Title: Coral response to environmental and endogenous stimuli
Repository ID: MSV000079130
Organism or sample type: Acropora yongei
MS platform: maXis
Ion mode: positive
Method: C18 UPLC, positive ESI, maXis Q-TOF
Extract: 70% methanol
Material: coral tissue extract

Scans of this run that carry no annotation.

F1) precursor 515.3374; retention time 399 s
[199.060,100]
[266.137,90]
[104.107,83]
[191.045,81]
[249.077,79]
[331.059,79]
[361.183,79]
[120.046,77]
[143.080,77]
[325.154,77]
[119.087,76]
[111.082,74]
[181.084,74]
[382.234,74]
[393.261,74]
[117.065,73]
[272.162,73]
[495.262,70]
[359.198,69]
[165.090,66]
[360.189,66]
[168.056,64]
[251.164,63]
[293.059,63]
[344.219,63]
[365.062,63]
[457.263,63]
[483.180,63]

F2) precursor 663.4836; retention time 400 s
[343.224,100]
[344.232,44]
[325.214,21]
[342.207,19]
[291.234,17]
[341.207,17]
[181.129,16]
[371.218,13]
[225.124,11]
[239.174,11]
[253.098,11]
[429.294,11]
[178.117,10]
[340.190,10]
[313.159,10]
[460.110,9]
[661.411,9]
[315.191,9]
[161.094,9]
[250.786,9]
[300.916,9]
[347.187,9]
[265.084,9]
[364.238,9]
[459.867,9]
[368.279,8]
[396.207,8]
[521.129,8]

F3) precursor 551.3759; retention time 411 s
[184.073,100]
[461.262,84]
[244.030,63]
[193.086,57]
[355.220,55]
[140.016,48]
[315.268,48]
[344.965,47]
[289.106,43]
[221.158,43]
[421.286,41]
[291.150,39]
[377.234,39]
[379.181,39]
[109.062,38]
[185.082,38]
[493.355,38]
[119.089,37]
[184.111,37]
[549.388,37]
[377.095,36]
[393.067,36]
[413.852,35]
[241.145,34]
[297.137,34]
[321.233,34]
[487.282,34]
[509.320,34]

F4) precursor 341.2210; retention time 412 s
[137.058,100]
[111.042,39]
[161.095,23]
[183.121,19]
[159.115,19]
[166.075,17]
[203.184,17]
[149.092,16]
[179.109,16]
[234.887,16]
[147.116,15]
[242.875,15]
[165.023,14]
[254.090,14]
[155.084,13]
[227.096,13]
[283.081,13]
[125.058,13]
[196.117,13]
[207.034,13]
[296.910,13]
[105.070,13]
[252.860,13]
[175.118,13]
[183.029,12]
[208.923,12]
[242.925,12]
[221.188,12]

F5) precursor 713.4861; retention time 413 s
[363.212,100]
[373.234,71]
[364.215,24]
[374.236,17]
[375.248,14]
[256.191,9]
[323.201,9]
[373.894,9]
[136.120,9]
[133.095,9]
[237.926,9]
[263.201,8]
[365.218,8]
[372.187,8]
[338.706,8]
[158.972,8]
[385.235,8]
[137.057,8]
[345.183,7]
[236.923,7]
[377.203,7]
[155.012,7]
[477.191,7]
[344.218,7]
[299.116,7]
[376.797,7]
[365.260,6]
[368.270,6]

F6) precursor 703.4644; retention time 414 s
[363.214,100]
[364.219,20]
[373.233,14]
[401.229,12]
[483.905,9]
[359.233,9]
[313.126,8]
[383.202,8]
[555.158,8]
[365.213,7]
[374.198,7]
[701.331,7]
[397.238,7]
[558.981,7]
[382.210,7]
[656.312,7]
[145.101,6]
[420.289,6]
[437.259,6]
[277.218,6]
[343.134,6]
[355.234,6]
[662.270,6]
[398.232,6]
[219.097,6]
[635.379,6]
[363.261,6]
[393.114,6]

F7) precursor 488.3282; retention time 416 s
[445.268,100]
[176.991,69]
[446.269,42]
[427.262,29]
[365.301,22]
[145.998,17]
[177.992,15]
[231.112,15]
[368.382,15]
[153.061,13]
[447.282,13]
[195.008,13]
[290.906,12]
[413.246,12]
[120.966,12]
[422.141,12]
[218.121,12]
[371.087,11]
[428.262,11]
[429.281,11]
[187.036,11]
[471.307,11]
[461.259,11]
[291.161,10]
[366.147,10]
[355.220,10]
[419.169,10]
[444.308,10]

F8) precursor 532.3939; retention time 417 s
[473.299,100]
[104.105,28]
[474.302,26]
[218.977,17]
[375.193,12]
[179.971,12]
[462.371,12]
[496.317,12]
[517.320,12]
[236.097,11]
[426.022,11]
[277.100,11]
[198.107,11]
[258.071,11]
[397.118,10]
[237.123,10]
[307.239,10]
[172.084,10]
[491.293,10]
[294.307,10]
[475.302,10]
[399.236,9]
[146.984,9]
[163.078,9]
[461.212,9]
[294.898,9]
[352.148,9]
[374.226,9]

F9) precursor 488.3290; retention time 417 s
[445.270,100]
[176.992,62]
[446.270,29]
[195.005,20]
[120.965,10]
[365.306,9]
[145.997,8]
[294.313,7]
[164.007,7]
[347.291,6]
[319.225,5]
[257.129,4]
[308.944,4]
[304.267,4]
[312.311,4]
[371.210,4]
[316.804,4]
[319.104,4]
[171.115,4]
[427.269,3]
[318.205,3]
[471.299,3]
[220.033,3]
[387.313,3]
[214.087,3]
[158.937,3]
[252.953,3]
[383.157,3]

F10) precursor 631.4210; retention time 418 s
[327.193,100]
[328.197,27]
[149.098,11]
[264.958,11]
[569.314,8]
[321.190,7]
[374.246,7]
[231.130,7]
[144.070,7]
[438.809,6]
[426.248,6]
[272.143,6]
[249.188,6]
[504.276,6]
[199.150,5]
[339.205,5]
[376.277,5]
[167.108,5]
[307.204,5]
[340.009,5]
[356.230,5]
[121.099,5]
[275.168,5]
[293.223,5]
[125.043,5]
[184.069,5]
[215.141,5]
[314.199,5]

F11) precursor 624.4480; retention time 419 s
[184.073,100]
[238.083,17]
[185.078,11]
[175.147,9]
[373.240,8]
[224.106,8]
[226.079,7]
[463.345,7]
[371.209,7]
[205.040,7]
[223.092,7]
[406.075,7]
[483.809,7]
[225.109,7]
[312.036,7]
[104.109,7]
[208.104,7]
[337.206,6]
[368.174,6]
[485.259,6]
[488.891,6]
[181.088,6]
[441.288,6]
[111.044,6]
[220.933,6]
[373.164,6]
[257.943,6]
[206.002,6]

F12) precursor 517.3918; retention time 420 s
[164.946,100]
[515.327,89]
[389.210,80]
[227.084,76]
[93.067,75]
[104.107,71]
[194.088,70]
[327.195,70]
[173.064,69]
[295.185,69]
[266.921,68]
[225.157,67]
[347.194,65]
[139.050,64]
[388.205,64]
[444.849,63]
[119.087,61]
[279.113,61]
[456.258,61]
[117.054,60]
[452.961,60]
[271.135,58]
[337.243,57]
[381.191,57]
[127.950,56]
[201.008,56]
[219.053,56]
[250.105,56]
